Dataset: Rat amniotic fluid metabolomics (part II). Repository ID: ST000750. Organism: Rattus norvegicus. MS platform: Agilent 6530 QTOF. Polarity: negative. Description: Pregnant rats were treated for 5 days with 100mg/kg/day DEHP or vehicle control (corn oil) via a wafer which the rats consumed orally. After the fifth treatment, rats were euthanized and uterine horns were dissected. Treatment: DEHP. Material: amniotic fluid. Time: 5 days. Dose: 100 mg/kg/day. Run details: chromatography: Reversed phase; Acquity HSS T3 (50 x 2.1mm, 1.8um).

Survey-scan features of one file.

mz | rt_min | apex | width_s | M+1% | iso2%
619.289 | 24.18 | 1.7e3 | 40 | - | -
327.188 | 24.18 | 1.4e3 | 9 | - | -
149.921 | 24.18 | 1.3e3 | 4 | - | -
556.205 | 24.18 | 1.3e3 | 3 | 53 | -
763.549 | 24.18 | 1.3e3 | 4 | 38 | 40
134.864 | 24.19 | 3.6e3 | 12 | - | -
365.342 | 24.19 | 2.8e3 | 4 | 38 | -
368.890 | 24.19 | 1.0e3 | 18 | - | -
191.862 | 24.20 | 1.8e3 | 17 | - | -
187.874 | 24.21 | 1.1e3 | 21 | - | -
834.502 | 24.22 | 1.7e3 | 6 | - | -
376.924 | 24.22 | 9.2e2 | 18 | - | -
906.501 | 24.23 | 2.9e3 | 6 | 51 | -
912.517 | 24.23 | 2.4e3 | 9 | 53 | -
974.489 | 24.23 | 2.4e3 | 6 | 54 | -
846.573 | 24.23 | 1.1e3 | 2 | - | -
835.517 | 24.23 | 1.1e3 | 7 | - | -
902.491 | 24.23 | 9.3e2 | 8 | 77 | -
194.926 | 24.24 | 2.0e3 | 21 | - | -
836.554 | 24.24 | 1.3e3 | 3 | - | -
421.408 | 24.24 | 9.3e2 | 7 | - | -
817.569 | 24.25 | 3.4e3 | 4 | 58 | -
159.949 | 24.25 | 2.6e3 | 9 | - | -
885.552 | 24.25 | 1.9e3 | 6 | 50 | 42
348.949 | 24.25 | 1.6e3 | 7 | - | -
947.527 | 24.25 | 1.2e3 | 4 | - | -
429.192 | 24.25 | 1.0e3 | 4 | - | -
739.551 | 24.25 | 3.8e3 | 4 | 39 | 42
102.938 | 24.25 | 3.5e3 | 18 | - | -
879.537 | 24.25 | 1.4e3 | 5 | 66 | -
807.541 | 24.25 | 1.1e3 | 4 | - | -
344.092 | 24.25 | 1.0e3 | 19 | - | -
892.469 | 24.26 | 1.3e3 | 5 | 55 | -
369.239 | 24.26 | 1.3e3 | 29 | - | -
898.485 | 24.26 | 1.1e3 | 4 | 54 | -
830.494 | 24.27 | 2.4e3 | 4 | 41 | 14
840.531 | 24.27 | 2.1e3 | 5 | 64 | 43
148.933 | 24.27 | 2.0e3 | 8 | - | -
193.942 | 24.27 | 1.4e3 | 32 | - | -
323.218 | 24.27 | 1.0e3 | 27 | - | -
918.546 | 24.28 | 3.2e3 | 4 | 54 | -
184.899 | 24.28 | 1.8e3 | 15 | - | -
381.261 | 24.28 | 1.3e3 | 34 | - | -
908.517 | 24.28 | 1.1e3 | 5 | 53 | 51
131.048 | 24.29 | 2.0e3 | 12 | - | -
980.511 | 24.29 | 1.7e3 | 7 | 68 | 35
761.580 | 24.30 | 3.2e3 | 4 | - | -
554.203 | 24.30 | 1.3e3 | 4 | - | -
986.531 | 24.30 | 1.3e3 | 4 | 55 | -
544.175 | 24.30 | 1.3e3 | 3 | - | -
393.154 | 24.30 | 1.2e3 | 6 | 31 | -
209.921 | 24.30 | 1.2e3 | 37 | - | -
363.946 | 24.30 | 1.2e3 | 11 | - | -
380.270 | 24.30 | 9.9e2 | 21 | - | -
395.132 | 24.30 | 9.6e2 | 9 | - | -
192.928 | 24.31 | 4.6e3 | 39 | - | -
171.139 | 24.31 | 2.6e3 | 35 | - | -
221.902 | 24.31 | 1.3e3 | 22 | - | -
232.919 | 24.31 | 1.3e3 | 18 | - | -
338.910 | 24.31 | 9.3e2 | 5 | - | -
806.497 | 24.33 | 2.3e3 | 4 | 50 | -
874.487 | 24.33 | 1.1e3 | 7 | 58 | -
868.469 | 24.33 | 9.2e2 | 5 | - | -
428.187 | 24.34 | 3.3e3 | 17 | - | -
232.923 | 24.34 | 1.0e3 | 8 | - | -
956.517 | 24.35 | 5.1e3 | 5 | 57 | 23
321.220 | 24.35 | 5.1e3 | 24 | 20 | -
962.533 | 24.35 | 4.4e3 | 5 | 54 | 22
884.518 | 24.35 | 3.2e3 | 5 | 59 | 49
391.288 | 24.35 | 2.3e3 | 25 | 35 | 19
956.972 | 24.35 | 2.1e3 | 4 | - | -
912.503 | 24.35 | 1.9e3 | 4 | 54 | -
952.507 | 24.35 | 1.5e3 | 5 | 50 | 45
946.491 | 24.35 | 1.2e3 | 5 | 62 | 49
746.514 | 24.35 | 1.1e3 | 4 | - | -
957.968 | 24.35 | 3.9e3 | 4 | 21 | -
231.931 | 24.35 | 3.0e3 | 20 | - | -
379.268 | 24.35 | 2.6e3 | 36 | - | -
456.218 | 24.35 | 2.0e3 | 15 | 38 | -
384.161 | 24.36 | 9.3e2 | 20 | - | -
714.508 | 24.37 | 2.9e3 | 5 | 37 | 14
165.894 | 24.37 | 1.5e3 | 11 | - | -
668.456 | 24.38 | 5.0e3 | 4 | 61 | 19
762.565 | 24.38 | 4.7e3 | 4 | 54 | 99
671.404 | 24.38 | 1.1e3 | 4 | - | -
858.541 | 24.38 | 9.9e2 | 5 | - | -
173.958 | 24.39 | 4.9e3 | 24 | - | -
788.524 | 24.39 | 3.4e3 | 4 | 47 | 18
227.201 | 24.39 | 2.9e3 | 35 | - | -
789.524 | 24.39 | 2.0e3 | 4 | - | -
661.366 | 24.39 | 1.1e3 | 4 | - | -
775.597 | 24.39 | 1.0e3 | 5 | - | -
215.955 | 24.39 | 1.0e3 | 7 | - | -
849.614 | 24.40 | 2.1e3 | 5 | - | -
431.194 | 24.40 | 1.2e3 | 18 | - | -
928.506 | 24.40 | 1.0e3 | 5 | - | -
932.520 | 24.40 | 3.4e3 | 5 | 65 | 23
938.536 | 24.40 | 3.2e3 | 4 | 51 | 19
860.522 | 24.40 | 2.2e3 | 5 | 58 | 44
284.267 | 24.40 | 1.6e3 | 38 | - | -
